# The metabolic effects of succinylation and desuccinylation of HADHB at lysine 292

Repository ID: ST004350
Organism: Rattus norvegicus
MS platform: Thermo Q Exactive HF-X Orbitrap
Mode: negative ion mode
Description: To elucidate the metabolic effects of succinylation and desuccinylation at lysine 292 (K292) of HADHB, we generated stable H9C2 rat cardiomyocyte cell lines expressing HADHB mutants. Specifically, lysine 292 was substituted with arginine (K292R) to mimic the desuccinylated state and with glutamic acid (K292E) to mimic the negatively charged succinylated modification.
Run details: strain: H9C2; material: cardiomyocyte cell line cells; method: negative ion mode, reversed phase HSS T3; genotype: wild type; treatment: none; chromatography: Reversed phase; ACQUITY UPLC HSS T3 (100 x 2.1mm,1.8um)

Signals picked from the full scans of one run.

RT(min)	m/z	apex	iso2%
0.26	88.0393	7.7e6	-
0.39	89.0234	6.5e7	-
0.39	87.0078	1.3e7	-
0.40	88.0393	9.3e6	-
0.44	89.0234	6.4e7	-
0.45	87.0078	1.3e7	-
0.51	88.0393	8.7e6	-
0.53	89.0234	6.4e7	-
0.53	87.0078	1.4e7	-
0.55	88.0393	8.0e6	-
0.65	141.0154	9.0e8	1
0.65	305.0221	2.7e8	2
0.65	387.0267	2.4e8	3
0.65	223.0185	2.0e8	1
0.65	469.0262	1.7e8	3
0.65	551.0341	1.3e8	-
0.65	633.0354	9.9e7	4
0.65	715.0350	8.0e7	6
0.65	797.0430	4.8e7	-
0.65	879.0384	2.7e7	-
0.65	484.9999	1.0e7	-
0.65	649.0100	9.9e6	-
0.65	320.9958	8.5e6	-
0.65	731.0094	7.8e6	-
0.65	127.0003	6.6e6	-
0.65	813.0172	6.5e6	-
0.68	402.9938	7.2e7	-
0.68	282.9585	5.5e7	-
0.68	259.0217	3.4e7	-
0.68	364.9601	3.4e7	-
0.68	178.9621	2.8e7	-
0.68	446.9647	2.0e7	-
0.68	200.9446	1.9e7	-
0.69	96.9686	2.8e9	-
0.69	78.9580	4.9e8	-
0.69	178.9722	2.2e8	-
0.69	273.0378	6.1e7	-
0.69	132.0293	3.1e7	-
0.69	156.9899	1.6e7	-
0.69	140.0105	7.0e6	-
0.70	154.9273	1.7e8	-
0.70	156.9245	5.1e7	-
0.70	236.9307	3.4e7	-
0.70	274.8875	2.9e7	-
0.70	238.9285	9.3e6	-
0.70	132.9453	6.7e6	-
0.70	198.9746	6.0e6	-
0.71	212.8854	3.5e7	-
0.71	270.8449	3.3e7	-
0.71	352.7798	1.9e7	-
0.71	350.7833	1.5e7	-
0.71	274.8388	1.2e7	-
0.71	354.7773	9.4e6	-
0.73	468.6953	1.5e7	-
0.73	332.7981	1.1e7	-
0.73	526.6597	7.8e6	-
0.73	397.7295	7.2e6	-
0.73	584.6338	7.0e6	-
0.73	486.6631	6.7e6	-
0.74	92.9268	1.1e9	-
0.74	150.8854	1.3e8	-
0.74	96.9209	1.1e8	-
0.74	210.8412	8.6e7	-
0.74	154.8797	4.4e7	-
0.74	272.7942	2.9e7	-
0.74	284.7753	2.8e7	-
0.74	324.7607	2.7e7	-
0.74	386.7141	1.8e7	-
0.74	502.6323	1.7e7	60
0.74	560.5922	1.7e7	-
0.74	562.5857	1.6e7	-
0.74	442.6739	1.5e7	-
0.74	558.5956	1.3e7	-
0.74	226.8152	9.8e6	-
0.74	564.5821	8.4e6	-
0.74	224.8188	7.7e6	-
0.74	402.6903	7.2e6	-
0.74	485.6656	6.0e6	-
0.75	94.9241	6.9e8	-
0.75	268.8013	1.5e8	-
0.75	152.8827	1.3e8	-
0.75	270.7971	9.9e7	-
0.75	266.8041	9.5e7	-
0.75	208.8441	6.2e7	-
0.75	326.7584	5.5e7	-
0.75	212.8387	4.4e7	-
0.75	328.7554	4.2e7	-
0.75	295.0484	2.8e7	42
0.75	108.9009	2.5e7	-
0.75	384.7160	2.1e7	-
0.75	286.7720	1.9e7	-
0.75	330.7527	1.8e7	-
0.75	282.7765	1.8e7	-
0.75	444.6737	1.8e7	-
0.75	110.8979	1.6e7	-
0.75	342.7327	1.5e7	-
0.75	344.7307	1.2e7	-
0.75	446.6702	1.2e7	-
0.75	500.6357	1.1e7	-
0.75	470.6977	1.0e7	-
